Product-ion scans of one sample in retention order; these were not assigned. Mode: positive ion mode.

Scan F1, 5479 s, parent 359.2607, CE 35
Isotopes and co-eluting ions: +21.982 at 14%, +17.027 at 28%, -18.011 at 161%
mz_values <- c(251.205, 265.219, 315.124, 323.333, 341.265)
intensity_values <- c(29, 10, 3, 3, 100)

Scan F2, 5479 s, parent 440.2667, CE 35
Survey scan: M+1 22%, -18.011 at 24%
mz_values <- c(173.193, 197.186, 342.698, 357.178, 387.116, 391.001, 399.019, 403.407, 422.243, 423.260)
intensity_values <- c(17, 13, 11, 11, 17, 23, 15, 10, 100, 27)

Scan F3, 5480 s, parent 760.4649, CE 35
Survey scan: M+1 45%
mz_values <- c(269.313, 355.244, 373.291, 397.309, 417.044, 445.380, 505.354, 639.139, 656.519, 743.238)
intensity_values <- c(4, 5, 5, 5, 9, 4, 4, 17, 8, 100)

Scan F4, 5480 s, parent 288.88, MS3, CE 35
mz_values <- c(65.588, 252.899)
intensity_values <- c(88, 100)

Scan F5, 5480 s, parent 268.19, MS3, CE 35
mz_values <- c(212.137, 213.184, 252.274)
intensity_values <- c(100, 6, 10)

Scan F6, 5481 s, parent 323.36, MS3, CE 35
mz_values <- c(132.919, 168.984, 182.933, 197.220, 211.208, 245.272, 247.186, 287.337, 295.178, 305.355)
intensity_values <- c(11, 100, 46, 21, 13, 20, 43, 14, 21, 81)

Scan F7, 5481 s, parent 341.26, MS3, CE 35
mz_values <- c(121.040, 135.130, 173.075, 215.025, 220.116, 231.617, 233.168, 251.220, 257.203, 323.262)
intensity_values <- c(29, 42, 75, 21, 22, 34, 42, 100, 45, 89)

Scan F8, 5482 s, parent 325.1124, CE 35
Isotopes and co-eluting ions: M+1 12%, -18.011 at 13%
mz_values <- c(144.956, 162.851, 253.126, 259.140, 268.150, 269.259, 270.989, 288.218, 288.948, 307.240)
intensity_values <- c(5, 8, 7, 10, 100, 85, 23, 9, 96, 23)

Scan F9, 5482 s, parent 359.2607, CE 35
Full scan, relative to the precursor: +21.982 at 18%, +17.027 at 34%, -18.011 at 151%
mz_values <- c(233.241, 247.298, 251.198, 265.254, 341.240)
intensity_values <- c(3, 6, 31, 13, 100)

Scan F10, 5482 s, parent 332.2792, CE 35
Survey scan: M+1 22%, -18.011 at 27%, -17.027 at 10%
mz_values <- c(149.122, 164.985, 207.018, 251.298, 261.078, 279.302, 290.993, 292.929, 301.161, 314.038)
intensity_values <- c(24, 21, 23, 28, 39, 56, 38, 18, 23, 100)

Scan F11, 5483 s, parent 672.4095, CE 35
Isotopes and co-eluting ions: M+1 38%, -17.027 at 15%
mz_values <- c(549.030, 551.349, 653.697, 655.184)
intensity_values <- c(3, 12, 4, 100)

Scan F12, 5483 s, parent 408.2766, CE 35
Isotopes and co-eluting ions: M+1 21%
mz_values <- c(150.890, 198.993, 201.944, 264.936, 311.381, 341.409, 343.172, 359.194, 367.250, 390.278)
intensity_values <- c(13, 27, 18, 13, 33, 68, 35, 30, 47, 100)

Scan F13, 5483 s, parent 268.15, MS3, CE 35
mz_values <- c(131.956, 212.102, 213.412)
intensity_values <- c(5, 100, 18)

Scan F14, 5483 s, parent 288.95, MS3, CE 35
mz_values <- c(126.939, 195.174, 229.254, 253.063, 270.777)
intensity_values <- c(70, 91, 78, 100, 70)

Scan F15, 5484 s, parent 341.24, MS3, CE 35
mz_values <- c(120.879, 133.218, 144.999, 159.189, 173.205, 233.280, 251.398, 285.667, 311.444, 323.296)
intensity_values <- c(26, 20, 27, 22, 17, 44, 41, 40, 18, 100)

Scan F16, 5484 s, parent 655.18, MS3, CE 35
mz_values <- c(224.390, 225.137, 356.928, 373.286, 399.219, 417.318, 447.228, 533.257, 551.306, 637.326)
intensity_values <- c(37, 88, 43, 26, 32, 44, 27, 27, 100, 34)

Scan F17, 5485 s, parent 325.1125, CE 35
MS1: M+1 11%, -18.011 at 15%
mz_values <- c(126.940, 144.915, 162.991, 252.981, 259.221, 268.176, 269.231, 270.971, 288.788, 307.195)
intensity_values <- c(3, 7, 12, 8, 4, 100, 56, 16, 86, 16)

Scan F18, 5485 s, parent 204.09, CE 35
mz_values <- c(95.881, 113.979, 126.060, 126.996, 138.057, 143.985, 149.923, 156.133, 168.005, 186.132)
intensity_values <- c(23, 78, 16, 3, 18, 23, 6, 11, 100, 22)

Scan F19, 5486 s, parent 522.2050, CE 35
mz_values <- c(223.139, 307.194, 324.827, 364.389, 431.946, 441.886, 492.917, 504.714, 505.507, 513.841)
intensity_values <- c(5, 5, 21, 9, 5, 7, 11, 100, 19, 13)

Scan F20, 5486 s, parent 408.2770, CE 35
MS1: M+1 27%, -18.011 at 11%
mz_values <- c(201.098, 274.901, 286.817, 341.224, 354.934, 359.349, 372.378, 390.184, 391.273, 399.261)
intensity_values <- c(17, 18, 22, 42, 34, 23, 18, 100, 18, 27)

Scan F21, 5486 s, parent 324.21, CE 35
mz_values <- c(268.238)
intensity_values <- c(100)

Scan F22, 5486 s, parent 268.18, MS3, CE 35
mz_values <- c(212.087, 212.855, 252.276)
intensity_values <- c(100, 4, 4)

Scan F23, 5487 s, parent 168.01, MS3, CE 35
mz_values <- c(97.904, 98.864, 109.928, 111.857, 123.876, 125.902, 126.805, 138.078, 140.303, 149.926)
intensity_values <- c(11, 5, 100, 17, 8, 22, 20, 41, 14, 83)

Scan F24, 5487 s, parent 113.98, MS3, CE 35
mz_values <- c(95.871)
intensity_values <- c(100)

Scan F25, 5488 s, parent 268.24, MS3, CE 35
mz_values <- c(212.044, 252.227)
intensity_values <- c(100, 6)

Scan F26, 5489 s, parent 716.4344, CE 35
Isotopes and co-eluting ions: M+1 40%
mz_values <- c(560.754, 593.186, 595.212, 611.121, 699.362)
intensity_values <- c(5, 5, 5, 3, 100)

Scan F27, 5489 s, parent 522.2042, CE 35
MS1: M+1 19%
mz_values <- c(284.760, 317.134, 325.167, 356.159, 371.231, 394.253, 423.344, 473.494, 504.455, 505.199)
intensity_values <- c(23, 7, 13, 6, 12, 19, 3, 5, 34, 100)

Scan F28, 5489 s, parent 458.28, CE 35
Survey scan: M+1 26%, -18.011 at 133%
mz_values <- c(159.127, 171.042, 207.217, 263.061, 276.231, 297.277, 367.452, 422.215, 440.325, 441.023)
intensity_values <- c(34, 26, 33, 38, 56, 46, 30, 23, 100, 55)

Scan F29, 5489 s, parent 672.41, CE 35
mz_values <- c(463.233, 551.211, 567.132, 587.167, 593.958, 611.214, 637.136, 654.484, 655.169, 655.771)
intensity_values <- c(5, 16, 10, 4, 4, 9, 4, 11, 100, 7)

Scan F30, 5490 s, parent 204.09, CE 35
mz_values <- c(95.888, 113.996, 125.943, 143.957, 155.964, 167.973, 185.919)
intensity_values <- c(45, 84, 25, 12, 6, 100, 38)

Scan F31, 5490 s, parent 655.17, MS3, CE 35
mz_values <- c(267.238, 329.206, 357.036, 373.032, 416.817, 463.218, 507.120, 551.210, 567.307, 636.505)
intensity_values <- c(6, 8, 16, 14, 13, 9, 5, 100, 12, 26)

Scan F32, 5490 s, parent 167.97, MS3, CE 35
mz_values <- c(84.043, 97.807, 109.994, 122.037, 126.034, 127.066, 137.914, 140.062, 150.025)
intensity_values <- c(8, 15, 99, 13, 61, 18, 14, 14, 100)

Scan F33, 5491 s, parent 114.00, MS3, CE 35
mz_values <- c(95.905)
intensity_values <- c(100)

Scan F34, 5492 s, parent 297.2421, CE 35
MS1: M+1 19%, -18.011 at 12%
mz_values <- c(134.933, 197.168, 203.169, 211.086, 221.158, 237.208, 239.240, 253.055, 261.168, 279.156)
intensity_values <- c(4, 4, 5, 4, 7, 5, 12, 3, 7, 100)

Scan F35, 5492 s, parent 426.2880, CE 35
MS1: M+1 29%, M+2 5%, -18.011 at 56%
mz_values <- c(323.675, 327.339, 339.410, 357.196, 383.756, 390.388, 391.337, 397.986, 408.078, 409.293)
intensity_values <- c(12, 16, 27, 14, 10, 12, 16, 12, 100, 47)

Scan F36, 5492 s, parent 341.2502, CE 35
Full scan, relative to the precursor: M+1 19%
mz_values <- c(123.078, 136.851, 175.015, 249.008, 301.248, 307.319, 325.170)
intensity_values <- c(3, 3, 4, 4, 7, 5, 100)

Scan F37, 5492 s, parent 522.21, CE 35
mz_values <- c(268.143, 360.224, 464.017, 476.330, 480.992, 486.544, 493.512, 503.728, 504.515, 505.301)
intensity_values <- c(17, 10, 7, 6, 6, 32, 10, 46, 28, 100)

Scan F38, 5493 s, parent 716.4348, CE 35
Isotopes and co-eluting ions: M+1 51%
mz_values <- c(249.173, 313.149, 373.286, 403.188, 417.090, 508.074, 548.897, 595.408, 679.643, 699.359)
intensity_values <- c(7, 11, 5, 7, 10, 6, 7, 25, 7, 100)

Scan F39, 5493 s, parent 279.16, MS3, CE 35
mz_values <- c(109.075, 168.953, 177.279, 183.123, 203.071, 219.303, 221.215, 237.275, 243.321, 261.242)
intensity_values <- c(37, 28, 21, 51, 19, 24, 100, 67, 21, 92)

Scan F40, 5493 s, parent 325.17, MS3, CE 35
mz_values <- c(116.995, 142.923, 156.945, 169.091, 185.139, 210.888, 247.215, 288.987, 297.014, 307.271)
intensity_values <- c(7, 13, 6, 7, 13, 5, 26, 6, 12, 100)

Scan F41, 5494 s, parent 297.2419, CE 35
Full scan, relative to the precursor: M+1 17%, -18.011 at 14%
mz_values <- c(196.891, 221.183, 237.258, 239.101, 255.295, 261.309, 279.194)
intensity_values <- c(4, 5, 12, 9, 4, 4, 100)

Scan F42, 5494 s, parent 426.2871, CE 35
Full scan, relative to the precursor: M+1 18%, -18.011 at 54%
mz_values <- c(199.142, 263.243, 268.207, 281.280, 339.394, 350.280, 385.148, 407.801, 408.402, 409.193)
intensity_values <- c(28, 22, 28, 47, 29, 25, 56, 69, 100, 22)

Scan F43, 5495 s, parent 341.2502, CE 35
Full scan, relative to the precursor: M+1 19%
mz_values <- c(122.946, 165.119, 301.277, 312.221, 323.004, 325.300)
intensity_values <- c(5, 4, 8, 3, 3, 100)

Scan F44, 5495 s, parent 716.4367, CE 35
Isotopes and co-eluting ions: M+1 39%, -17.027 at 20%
mz_values <- c(373.177, 595.296, 611.223, 699.246)
intensity_values <- c(4, 15, 5, 100)

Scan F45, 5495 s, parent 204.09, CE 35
mz_values <- c(95.957, 113.924, 125.889, 137.988, 143.952, 149.985, 156.000, 162.127, 167.998, 186.000)
intensity_values <- c(16, 70, 22, 25, 22, 11, 17, 4, 100, 33)

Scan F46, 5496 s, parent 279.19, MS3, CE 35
mz_values <- c(109.080, 125.050, 134.923, 168.769, 183.054, 203.221, 221.308, 237.226, 243.287, 261.314)
intensity_values <- c(31, 28, 15, 35, 61, 45, 100, 52, 84, 75)

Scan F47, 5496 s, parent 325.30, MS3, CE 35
mz_values <- c(109.034, 130.996, 140.949, 170.262, 171.029, 198.896, 247.147, 279.440, 289.367, 307.418)
intensity_values <- c(5, 9, 11, 9, 37, 12, 34, 10, 23, 100)

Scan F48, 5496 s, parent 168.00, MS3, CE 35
mz_values <- c(68.898, 108.253, 109.964, 112.162, 121.880, 125.940, 127.057, 137.809, 149.901)
intensity_values <- c(3, 3, 95, 5, 16, 78, 29, 43, 100)

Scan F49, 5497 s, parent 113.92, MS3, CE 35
mz_values <- c(95.926)
intensity_values <- c(100)

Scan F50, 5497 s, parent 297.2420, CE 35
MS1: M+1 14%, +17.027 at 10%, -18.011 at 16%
mz_values <- c(196.967, 221.154, 225.081, 237.189, 239.282, 251.225, 279.187)
intensity_values <- c(7, 6, 3, 7, 13, 4, 100)

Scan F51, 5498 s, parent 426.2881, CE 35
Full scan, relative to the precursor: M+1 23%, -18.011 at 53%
mz_values <- c(174.987, 196.940, 201.837, 213.117, 281.017, 360.355, 380.231, 396.319, 408.283, 409.473)
intensity_values <- c(15, 19, 28, 16, 16, 27, 15, 16, 100, 39)

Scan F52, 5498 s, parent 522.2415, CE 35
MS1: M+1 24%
mz_values <- c(369.273, 371.399, 419.676, 474.351, 487.025, 503.761, 505.053, 505.727)
intensity_values <- c(6, 3, 4, 4, 5, 7, 100, 5)

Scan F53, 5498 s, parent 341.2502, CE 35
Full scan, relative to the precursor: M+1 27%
mz_values <- c(109.075, 136.827, 191.095, 249.214, 307.353, 325.297, 326.127)
intensity_values <- c(5, 3, 6, 8, 7, 100, 3)

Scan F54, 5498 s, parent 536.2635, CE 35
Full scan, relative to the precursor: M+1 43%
mz_values <- c(288.732, 383.256, 385.100, 473.892, 487.246, 500.369, 505.218)
intensity_values <- c(3, 4, 10, 3, 4, 7, 100)

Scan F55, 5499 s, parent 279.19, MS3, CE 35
mz_values <- c(95.396, 104.898, 151.042, 168.962, 203.099, 221.141, 235.327, 236.884, 243.144, 261.338)
intensity_values <- c(25, 26, 22, 41, 25, 100, 22, 62, 24, 60)

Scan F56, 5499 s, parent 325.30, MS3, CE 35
mz_values <- c(117.228, 134.967, 169.051, 180.960, 247.253, 289.342, 296.310, 297.483, 307.322, 309.442)
intensity_values <- c(11, 8, 12, 12, 20, 9, 7, 7, 100, 9)

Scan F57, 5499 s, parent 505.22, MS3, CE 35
mz_values <- c(215.258, 244.607, 245.218, 247.356, 263.104, 381.416, 383.138, 398.252, 399.177, 487.257)
intensity_values <- c(16, 61, 24, 27, 23, 9, 46, 19, 60, 100)

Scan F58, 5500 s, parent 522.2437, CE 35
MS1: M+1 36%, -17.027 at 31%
mz_values <- c(427.516, 472.789, 487.098, 505.031)
intensity_values <- c(3, 6, 5, 100)

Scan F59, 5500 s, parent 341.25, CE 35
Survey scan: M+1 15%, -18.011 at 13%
mz_values <- c(295.291, 305.191, 323.360)
intensity_values <- c(3, 5, 100)

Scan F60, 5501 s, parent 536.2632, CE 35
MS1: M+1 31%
mz_values <- c(244.933, 263.116, 368.965, 384.455, 385.286, 399.031, 505.197)
intensity_values <- c(3, 3, 5, 4, 7, 8, 100)

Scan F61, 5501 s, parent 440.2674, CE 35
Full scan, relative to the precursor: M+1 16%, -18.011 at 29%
mz_values <- c(209.221, 210.185, 350.025, 353.247, 394.357, 399.184, 404.256, 405.055, 422.335, 423.378)
intensity_values <- c(22, 16, 16, 16, 20, 13, 26, 12, 100, 17)

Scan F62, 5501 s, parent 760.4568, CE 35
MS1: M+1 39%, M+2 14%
mz_values <- c(373.105, 417.326, 548.967, 592.308, 639.333, 743.322)
intensity_values <- c(5, 6, 5, 6, 6, 100)

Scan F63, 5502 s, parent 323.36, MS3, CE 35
mz_values <- c(135.093, 155.112, 169.043, 179.113, 182.934, 197.214, 245.330, 277.190, 295.445, 305.287)
intensity_values <- c(12, 23, 93, 14, 64, 42, 31, 13, 54, 100)

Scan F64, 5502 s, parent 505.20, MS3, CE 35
mz_values <- c(185.055, 215.127, 223.116, 228.926, 245.066, 263.100, 380.914, 383.299, 399.006, 487.343)
intensity_values <- c(8, 11, 9, 13, 30, 8, 7, 100, 21, 48)

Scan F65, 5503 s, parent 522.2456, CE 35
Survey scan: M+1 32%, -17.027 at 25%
mz_values <- c(486.515, 504.435, 505.196)
intensity_values <- c(5, 8, 100)

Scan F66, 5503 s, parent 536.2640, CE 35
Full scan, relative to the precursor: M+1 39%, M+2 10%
mz_values <- c(385.012, 399.123, 487.175, 505.216)
intensity_values <- c(12, 4, 5, 100)

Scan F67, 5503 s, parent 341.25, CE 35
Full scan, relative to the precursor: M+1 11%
mz_values <- c(135.052, 142.957, 169.137, 172.969, 247.288, 295.200, 305.280, 323.246)
intensity_values <- c(4, 5, 5, 4, 3, 4, 7, 100)

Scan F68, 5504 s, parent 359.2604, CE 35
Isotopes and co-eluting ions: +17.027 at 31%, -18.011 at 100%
mz_values <- c(134.920, 247.222, 251.241, 253.099, 265.210, 341.283)
intensity_values <- c(4, 6, 55, 4, 16, 100)

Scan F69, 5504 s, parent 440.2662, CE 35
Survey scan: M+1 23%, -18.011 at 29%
mz_values <- c(189.063, 277.119, 318.030, 320.137, 353.333, 373.253, 390.840, 393.013, 395.072, 422.328)
intensity_values <- c(21, 17, 20, 24, 46, 38, 32, 28, 16, 100)

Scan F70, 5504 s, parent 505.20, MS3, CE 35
mz_values <- c(229.019, 244.861, 263.239, 381.259, 383.131, 399.249, 487.231)
intensity_values <- c(8, 42, 38, 100, 34, 21, 43)

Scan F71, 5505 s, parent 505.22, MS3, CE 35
mz_values <- c(154.162, 185.100, 215.030, 223.245, 245.114, 263.094, 381.267, 383.146, 399.193, 487.120)
intensity_values <- c(11, 27, 28, 35, 36, 35, 19, 100, 88, 79)

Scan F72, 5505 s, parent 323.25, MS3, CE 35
mz_values <- c(115.172, 151.195, 162.986, 169.084, 183.220, 192.825, 211.132, 247.189, 295.136, 305.392)
intensity_values <- c(18, 20, 24, 67, 100, 21, 32, 43, 33, 62)

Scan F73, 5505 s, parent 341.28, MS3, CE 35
mz_values <- c(135.000, 145.036, 159.024, 173.199, 187.079, 197.737, 233.139, 247.606, 251.318, 277.327)
intensity_values <- c(17, 19, 13, 13, 16, 11, 100, 14, 61, 14)

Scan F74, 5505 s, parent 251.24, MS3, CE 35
mz_values <- c(83.229, 95.037, 97.154, 106.857, 109.131, 120.942, 151.256, 176.990, 233.308)
intensity_values <- c(32, 96, 54, 54, 100, 79, 63, 43, 28)

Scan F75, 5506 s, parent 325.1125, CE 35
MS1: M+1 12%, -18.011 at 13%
mz_values <- c(144.836, 207.247, 229.101, 241.116, 253.076, 268.153, 269.219, 270.838, 288.860, 307.148)
intensity_values <- c(10, 6, 7, 7, 10, 43, 77, 30, 100, 28)

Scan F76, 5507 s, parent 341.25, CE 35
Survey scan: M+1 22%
mz_values <- c(142.860, 168.905, 173.124, 211.067, 299.321, 305.356, 323.258)
intensity_values <- c(3, 5, 4, 4, 4, 8, 100)

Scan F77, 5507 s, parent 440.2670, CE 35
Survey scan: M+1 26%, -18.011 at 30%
mz_values <- c(145.136, 211.137, 251.903, 281.218, 339.263, 386.964, 391.001, 404.695, 421.328, 422.105)
intensity_values <- c(11, 15, 17, 11, 13, 10, 12, 12, 22, 100)

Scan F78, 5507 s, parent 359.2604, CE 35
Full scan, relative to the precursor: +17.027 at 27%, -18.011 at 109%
mz_values <- c(251.192, 265.207, 323.139, 341.267)
intensity_values <- c(23, 11, 4, 100)

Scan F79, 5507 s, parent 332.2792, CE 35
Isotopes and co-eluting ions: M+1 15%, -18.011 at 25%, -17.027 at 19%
mz_values <- c(136.877, 168.141, 241.215, 253.260, 261.049, 276.075, 296.855, 301.224, 314.273)
intensity_values <- c(20, 25, 40, 16, 46, 16, 16, 25, 100)

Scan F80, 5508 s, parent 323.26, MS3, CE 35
mz_values <- c(141.068, 151.272, 156.935, 183.088, 193.107, 197.208, 245.194, 251.392, 277.159, 305.305)
intensity_values <- c(18, 15, 23, 46, 41, 13, 51, 14, 26, 100)

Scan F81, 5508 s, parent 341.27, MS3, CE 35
mz_values <- c(146.864, 159.116, 191.202, 233.217, 247.310, 251.339, 257.372, 270.417, 299.408, 323.306)
intensity_values <- c(24, 9, 14, 60, 31, 100, 9, 10, 15, 33)

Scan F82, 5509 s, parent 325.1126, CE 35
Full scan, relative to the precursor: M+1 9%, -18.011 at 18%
mz_values <- c(144.859, 162.846, 252.936, 258.821, 268.187, 269.241, 271.075, 288.827, 306.770, 307.382)
intensity_values <- c(7, 6, 6, 10, 100, 79, 23, 73, 12, 28)

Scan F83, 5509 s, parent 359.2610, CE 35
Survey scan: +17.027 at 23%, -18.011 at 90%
mz_values <- c(143.060, 247.229, 251.187, 265.237, 341.333, 342.055)
intensity_values <- c(3, 6, 24, 9, 100, 3)

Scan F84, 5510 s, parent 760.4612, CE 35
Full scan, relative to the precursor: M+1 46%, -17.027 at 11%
mz_values <- c(373.329, 397.097, 445.376, 595.203, 637.390, 639.475, 655.412, 663.291, 742.843, 743.485)
intensity_values <- c(26, 4, 5, 4, 4, 19, 3, 6, 13, 100)

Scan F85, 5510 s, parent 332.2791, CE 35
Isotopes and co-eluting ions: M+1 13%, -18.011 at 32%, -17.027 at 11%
mz_values <- c(220.278, 232.076, 239.244, 255.066, 261.243, 279.081, 283.253, 291.174)
intensity_values <- c(50, 16, 19, 32, 59, 100, 81, 78)

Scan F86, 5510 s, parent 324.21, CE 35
mz_values <- c(212.070, 268.187)
intensity_values <- c(4, 100)

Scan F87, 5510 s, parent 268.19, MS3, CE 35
mz_values <- c(196.181, 212.191, 252.273)
intensity_values <- c(3, 100, 17)

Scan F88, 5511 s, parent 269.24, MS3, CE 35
mz_values <- c(212.106, 213.100, 253.188)
intensity_values <- c(46, 100, 4)

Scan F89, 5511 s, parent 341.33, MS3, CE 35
mz_values <- c(107.104, 134.967, 159.131, 162.898, 165.021, 173.058, 213.364, 233.178, 251.422, 323.295)
intensity_values <- c(21, 30, 53, 22, 21, 41, 20, 65, 50, 100)

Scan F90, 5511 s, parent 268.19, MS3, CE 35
mz_values <- c(212.154, 252.133)
intensity_values <- c(100, 5)

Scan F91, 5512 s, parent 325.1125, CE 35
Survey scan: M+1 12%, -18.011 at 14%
mz_values <- c(109.078, 162.886, 247.047, 258.852, 268.221, 269.193, 271.034, 288.241, 288.946, 307.138)
intensity_values <- c(4, 14, 10, 9, 73, 46, 22, 19, 100, 33)

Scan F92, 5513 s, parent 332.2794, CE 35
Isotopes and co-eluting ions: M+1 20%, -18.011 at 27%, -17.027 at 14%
mz_values <- c(136.979, 153.192, 179.174, 237.090, 255.130, 261.292, 279.211, 295.999, 314.392, 315.133)
intensity_values <- c(27, 20, 6, 13, 21, 7, 24, 8, 100, 65)

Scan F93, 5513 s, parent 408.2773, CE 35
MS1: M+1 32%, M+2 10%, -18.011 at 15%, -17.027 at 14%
mz_values <- c(209.159, 337.246, 341.121, 343.362, 359.241, 372.999, 376.957, 380.155, 390.149, 390.788)
intensity_values <- c(15, 14, 21, 13, 19, 17, 31, 23, 100, 32)

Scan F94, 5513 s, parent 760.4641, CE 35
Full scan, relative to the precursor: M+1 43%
mz_values <- c(328.840, 353.112, 419.168, 507.060, 549.213, 568.587, 593.327, 639.244, 743.237, 743.864)
intensity_values <- c(5, 4, 3, 6, 5, 4, 5, 9, 100, 6)

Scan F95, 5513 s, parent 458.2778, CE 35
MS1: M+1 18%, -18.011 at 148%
mz_values <- c(137.159, 284.988, 308.282, 384.713, 412.033, 422.431, 427.098, 439.516, 440.273, 440.983)
intensity_values <- c(19, 19, 17, 16, 22, 50, 34, 26, 100, 46)

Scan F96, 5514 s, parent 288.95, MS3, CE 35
mz_values <- c(211.059, 253.255, 271.124)
intensity_values <- c(100, 78, 63)

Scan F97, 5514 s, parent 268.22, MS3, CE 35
mz_values <- c(212.088, 213.184, 252.195)
intensity_values <- c(100, 5, 8)

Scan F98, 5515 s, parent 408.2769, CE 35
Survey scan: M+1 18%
mz_values <- c(121.124, 281.302, 337.266, 341.141, 359.267, 362.038, 373.170, 376.848, 390.153, 391.063)
intensity_values <- c(23, 38, 25, 40, 25, 26, 43, 23, 95, 100)

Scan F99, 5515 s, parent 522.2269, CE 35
mz_values <- c(209.236, 265.184, 295.281, 385.259, 476.853, 486.806, 491.367, 505.024)
intensity_values <- c(4, 7, 7, 4, 8, 14, 5, 100)

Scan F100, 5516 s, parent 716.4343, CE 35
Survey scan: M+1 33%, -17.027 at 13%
mz_values <- c(225.255, 269.083, 309.243, 507.305, 593.263, 595.236, 595.932, 699.213)
intensity_values <- c(15, 3, 4, 4, 13, 11, 7, 100)

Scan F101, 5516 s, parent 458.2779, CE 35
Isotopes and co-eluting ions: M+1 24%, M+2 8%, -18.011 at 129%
mz_values <- c(180.841, 198.936, 237.166, 271.292, 286.129, 315.180, 371.087, 409.198, 440.182, 441.652)
intensity_values <- c(14, 19, 53, 13, 25, 38, 13, 100, 22, 36)

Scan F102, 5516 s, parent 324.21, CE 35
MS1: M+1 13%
mz_values <- c(212.136, 268.132)
intensity_values <- c(4, 100)

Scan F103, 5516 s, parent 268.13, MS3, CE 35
mz_values <- c(212.032, 252.284)
intensity_values <- c(100, 3)

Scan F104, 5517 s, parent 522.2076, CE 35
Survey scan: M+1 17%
mz_values <- c(260.138, 384.829, 422.414, 439.001, 442.001, 486.811, 489.145, 491.286, 503.355, 505.119)
intensity_values <- c(9, 18, 6, 6, 6, 22, 14, 25, 25, 100)

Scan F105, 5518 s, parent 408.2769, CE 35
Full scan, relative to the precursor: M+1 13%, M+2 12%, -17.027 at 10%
mz_values <- c(182.933, 261.034, 287.060, 331.945, 355.170, 358.998, 377.291, 390.412, 391.151, 392.123)
intensity_values <- c(19, 13, 18, 11, 12, 37, 21, 100, 32, 12)

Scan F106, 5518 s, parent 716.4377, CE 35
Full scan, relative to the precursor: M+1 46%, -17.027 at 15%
mz_values <- c(416.917, 548.890, 595.220, 699.216)
intensity_values <- c(6, 4, 9, 100)

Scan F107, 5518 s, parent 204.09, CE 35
mz_values <- c(95.901, 96.938, 113.898, 125.966, 138.034, 143.943, 149.955, 156.019, 167.954, 186.052)
intensity_values <- c(21, 4, 81, 18, 31, 20, 12, 18, 100, 36)

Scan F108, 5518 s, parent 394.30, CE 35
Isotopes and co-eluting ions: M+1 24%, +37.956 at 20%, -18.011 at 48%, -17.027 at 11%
mz_values <- c(198.941, 250.795, 275.230, 310.272, 318.066, 345.330, 362.979, 376.080, 377.009, 377.730)
intensity_values <- c(21, 41, 28, 11, 14, 17, 58, 100, 16, 12)

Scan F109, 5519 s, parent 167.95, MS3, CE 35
mz_values <- c(109.980, 123.808, 124.845, 125.961, 127.006, 137.992, 139.795, 150.098)
intensity_values <- c(100, 8, 3, 60, 10, 32, 4, 85)

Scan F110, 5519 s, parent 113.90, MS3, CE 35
mz_values <- c(95.916)
intensity_values <- c(100)

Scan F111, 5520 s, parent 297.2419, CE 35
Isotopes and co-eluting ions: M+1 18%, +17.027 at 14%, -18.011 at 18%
mz_values <- c(139.105, 197.063, 221.129, 225.146, 237.177, 239.196, 255.276, 261.185, 279.206)
intensity_values <- c(3, 4, 4, 3, 9, 11, 4, 4, 100)

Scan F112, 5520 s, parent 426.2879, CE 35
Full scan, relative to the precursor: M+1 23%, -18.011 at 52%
mz_values <- c(193.820, 245.146, 290.165, 319.200, 336.354, 373.155, 390.690, 407.444, 408.347, 409.310)
intensity_values <- c(18, 21, 31, 21, 62, 20, 55, 34, 100, 66)

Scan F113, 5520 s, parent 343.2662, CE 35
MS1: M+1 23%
mz_values <- c(136.884, 160.928, 174.973, 325.306)
intensity_values <- c(5, 3, 5, 100)

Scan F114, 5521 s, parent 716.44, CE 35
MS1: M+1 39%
mz_values <- c(373.380, 447.144, 463.404, 541.125, 649.066, 655.083, 681.374, 686.581, 698.460, 699.342)
intensity_values <- c(5, 5, 3, 5, 3, 4, 5, 6, 16, 100)

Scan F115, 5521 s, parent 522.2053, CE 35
mz_values <- c(290.363, 311.717, 434.045, 441.665, 466.959, 469.039, 482.154, 491.023, 504.852, 505.597)
intensity_values <- c(6, 6, 5, 11, 5, 7, 15, 21, 100, 5)

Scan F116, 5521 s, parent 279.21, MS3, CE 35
mz_values <- c(98.919, 108.952, 159.135, 161.424, 169.091, 203.184, 217.341, 221.102, 243.383, 261.224)
intensity_values <- c(13, 18, 12, 15, 22, 28, 10, 97, 19, 100)

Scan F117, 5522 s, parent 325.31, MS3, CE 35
mz_values <- c(135.234, 156.955, 167.196, 168.947, 171.016, 247.206, 271.496, 289.073, 305.313, 307.356)
intensity_values <- c(9, 10, 11, 11, 10, 28, 9, 12, 14, 100)

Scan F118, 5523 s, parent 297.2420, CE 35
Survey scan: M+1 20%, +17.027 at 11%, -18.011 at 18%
mz_values <- c(196.979, 221.140, 237.197, 239.092, 279.144)
intensity_values <- c(5, 4, 10, 10, 100)

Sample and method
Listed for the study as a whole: food metagenome, blank sample
Mass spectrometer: LTQ-FT (Thermo Fisher Scientific)
Run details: food: Honey; organism: food metagenome
Study: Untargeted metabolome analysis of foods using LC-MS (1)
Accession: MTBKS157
